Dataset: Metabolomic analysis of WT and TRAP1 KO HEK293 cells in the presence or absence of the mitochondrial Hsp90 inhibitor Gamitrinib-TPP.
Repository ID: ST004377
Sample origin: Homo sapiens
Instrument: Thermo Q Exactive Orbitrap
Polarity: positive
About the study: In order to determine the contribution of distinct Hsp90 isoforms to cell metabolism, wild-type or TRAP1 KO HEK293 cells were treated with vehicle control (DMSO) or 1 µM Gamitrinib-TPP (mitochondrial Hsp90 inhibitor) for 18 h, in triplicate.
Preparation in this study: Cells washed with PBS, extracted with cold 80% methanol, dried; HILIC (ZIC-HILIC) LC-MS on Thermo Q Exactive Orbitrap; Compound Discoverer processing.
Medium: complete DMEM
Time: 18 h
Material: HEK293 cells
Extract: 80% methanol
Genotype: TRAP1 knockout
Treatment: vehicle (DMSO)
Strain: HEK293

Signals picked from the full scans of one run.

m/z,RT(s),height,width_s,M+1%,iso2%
250.051,620,1.5e5,40,-,-
287.146,620,1.4e5,10,-,-
407.075,620,1.3e5,11,-,-
142.948,620,1.1e5,33,-,-
126.055,620,9.7e4,28,-,-
130.063,620,9.6e4,13,-,-
129.070,620,9.5e4,10,-,-
132.107,620,9.0e4,20,-,-
413.083,620,7.9e4,17,-,-
308.114,620,7.5e4,11,-,-
146.980,620,6.7e4,8,-,-
380.151,620,5.4e4,6,-,-
406.079,620,3.1e4,7,-,-
363.027,620,3.0e4,7,-,-
107.967,620,2.5e4,11,-,-
244.079,621,2.6e5,11,-,-
291.021,621,2.0e5,10,-,-
383.115,621,1.7e5,11,-,-
262.128,621,1.6e5,11,-,-
120.070,621,1.6e5,13,-,-
219.026,621,1.6e5,10,-,-
385.003,621,1.4e5,13,-,-
488.178,621,1.3e5,10,-,-
180.003,621,1.3e5,13,-,-
166.086,621,1.0e5,23,-,-
121.062,621,8.9e4,12,-,-
193.095,621,8.8e4,12,-,-
138.091,621,8.5e4,20,-,-
299.052,621,8.5e4,7,-,-
352.078,621,7.6e4,7,-,-
457.134,621,7.6e4,11,-,-
532.141,621,6.8e4,5,-,-
226.080,621,6.7e4,7,-,-
221.988,621,6.6e4,13,-,-
318.097,621,6.5e4,8,-,-
230.045,621,6.1e4,11,-,-
350.087,621,6.1e4,11,-,-
116.107,621,5.7e4,115,-,-
196.030,621,5.4e4,4,-,-
396.129,621,5.2e4,6,-,-
406.985,621,5.1e4,11,-,-
329.100,621,4.7e4,5,-,-
335.094,622,2.0e5,12,-,-
144.048,622,1.2e5,15,-,-
341.080,622,8.1e4,8,-,-
132.098,622,7.0e4,6,-,-
217.129,622,6.6e4,8,-,-
284.135,622,5.5e4,8,-,-
156.138,622,4.8e4,18,-,-
449.060,622,4.1e4,5,-,-
131.082,623,2.3e5,18,-,-
179.056,623,9.4e4,12,-,-
495.075,623,9.1e4,12,-,-
295.030,623,9.0e4,7,-,-
175.119,623,7.9e4,12,-,-
170.092,623,7.4e4,15,-,-
79.990,623,6.0e4,13,-,-
162.112,623,5.5e4,13,-,-
494.078,623,5.2e4,16,-,-
272.017,623,4.9e4,11,-,-
384.007,623,4.2e4,7,-,-
202.069,623,4.0e4,6,-,-
261.121,623,4.0e4,5,-,-
142.048,623,3.9e4,6,-,-
72.081,623,3.7e4,23,-,-
351.069,623,3.5e4,7,-,-
328.106,623,2.3e4,12,-,-
344.089,625,1.0e5,13,-,-
140.002,625,6.7e4,16,-,-
93.045,625,4.1e4,12,-,-
146.019,625,3.9e4,10,-,-
127.050,625,3.8e4,11,-,-
198.043,625,3.4e4,8,-,-
216.014,625,3.3e4,10,-,-
153.991,626,2.0e5,8,-,-
307.026,626,1.6e5,17,-,-
104.992,626,1.1e5,10,-,-
311.025,626,8.3e4,9,-,-
136.112,626,5.6e4,10,-,-
98.060,626,4.6e4,36,-,-
306.030,626,4.2e4,19,-,-
96.056,626,4.0e4,10,-,-
90.058,626,3.9e4,7,-,-
331.042,626,3.9e4,6,-,-
267.032,626,3.8e4,6,-,-
199.180,626,3.5e4,11,-,-
237.196,626,3.4e4,13,-,-
136.089,626,3.4e4,12,-,-
236.072,626,3.2e4,8,-,-
75.063,626,3.0e4,16,-,-
266.109,626,2.7e4,6,-,-
182.081,626,2.4e4,7,-,-
111.055,627,1.5e5,23,-,-
300.987,627,1.4e5,10,-,-
82.052,627,1.2e5,15,-,-
138.066,627,1.2e5,16,-,-
196.073,627,1.2e5,12,-,-
128.953,627,7.4e4,6,-,-
152.071,627,5.3e4,13,-,-
89.071,627,4.8e4,23,-,-
108.068,627,4.3e4,11,-,-
347.037,627,4.3e4,9,-,-
108.056,627,4.1e4,15,-,-
284.992,627,4.0e4,5,-,-
325.055,627,3.9e4,10,-,-
169.079,627,3.7e4,16,-,-
126.077,627,3.6e4,12,-,-
168.032,627,3.5e4,6,-,-
279.005,627,3.2e4,7,-,-
258.170,627,2.4e4,9,-,-
156.088,628,1.2e5,9,-,-
156.064,628,7.3e4,6,-,-
171.981,628,5.2e4,11,-,-
172.170,628,5.2e4,15,-,-
257.023,628,5.1e4,10,-,-
140.107,628,4.5e4,13,-,-
236.113,628,4.5e4,12,-,-
393.297,628,4.3e4,15,-,-
182.032,628,4.1e4,12,-,-
123.091,628,3.2e4,16,-,-
142.086,628,3.1e4,10,-,-
163.071,628,2.5e4,6,-,-
323.000,628,2.2e4,7,-,-
111.066,628,1.9e4,9,-,-
322.106,629,2.2e5,16,10,-
245.080,629,1.8e5,11,-,-
196.064,629,5.0e4,13,-,-
610.975,629,4.5e4,6,-,-
172.116,629,4.3e4,13,-,-
159.113,629,3.5e4,12,-,-
164.136,629,2.9e4,11,-,-
242.284,629,2.8e4,13,-,-
167.081,629,2.8e4,10,-,-
151.087,629,2.7e4,9,-,-
198.168,629,2.6e4,11,-,-
75.055,629,2.6e4,11,-,-
174.112,629,2.5e4,6,-,-
113.046,629,2.4e4,9,-,-
105.074,629,2.3e4,6,-,-
70.065,629,2.3e4,17,-,-
469.076,629,2.3e4,10,-,-
222.005,629,2.1e4,7,-,-
122.081,629,2.0e4,6,-,-
327.008,629,2.0e4,10,-,-
183.062,629,1.7e4,10,-,-
382.038,631,2.0e5,10,-,-
404.020,631,1.4e5,11,-,-
189.123,631,6.0e4,12,-,-
171.087,631,5.1e4,12,-,-
227.944,631,4.9e4,10,-,-
172.097,631,4.1e4,6,-,-
861.004,631,3.8e4,10,-,-
529.035,631,3.7e4,9,-,-
169.134,631,3.6e4,15,-,-
311.146,631,3.4e4,10,-,-
144.138,631,3.3e4,7,-,-
160.097,631,3.1e4,12,-,-
166.052,631,3.1e4,10,-,-
152.082,631,2.9e4,9,-,-
128.082,631,2.6e4,7,-,-
318.978,631,2.5e4,7,-,-
141.066,631,2.4e4,7,-,-
188.128,631,2.3e4,7,-,-
156.128,631,2.2e4,9,-,-
100.039,631,2.0e4,9,-,-
211.012,632,2.3e5,30,-,-
507.052,632,9.8e4,9,-,-
839.022,632,8.1e4,15,-,-
495.109,632,4.9e4,6,-,-
779.062,632,4.7e4,6,-,-
399.035,632,3.9e4,9,-,-
156.057,632,3.5e4,5,-,-
174.087,632,3.3e4,6,-,-
237.037,632,3.0e4,6,-,-
157.134,632,2.3e4,5,-,-
112.076,633,4.7e4,22,-,-
178.123,633,4.1e4,6,-,-
759.078,633,3.7e4,6,-,-
547.025,633,3.7e4,10,-,-
360.056,633,3.4e4,6,-,-
274.274,633,2.5e4,11,-,-
144.048,634,2.3e5,23,-,-
106.086,634,2.3e5,23,-,-
169.044,634,1.2e5,8,-,-
108.081,634,7.6e4,25,-,-
389.275,634,5.4e4,11,-,-
234.054,634,4.5e4,11,-,-
463.051,634,4.5e4,4,-,-
126.074,634,4.4e4,15,-,-
116.118,634,3.6e4,5,-,-
246.022,634,3.5e4,10,-,-
133.105,634,3.3e4,15,-,-
126.037,634,3.1e4,5,-,-
80.964,634,2.8e4,7,-,-
295.000,636,2.6e5,19,-,-
189.030,636,2.3e5,18,-,-
92.016,636,1.9e5,13,-,-
485.071,636,1.8e5,8,-,-
320.074,636,1.8e5,14,-,-
757.082,636,1.3e5,7,-,-
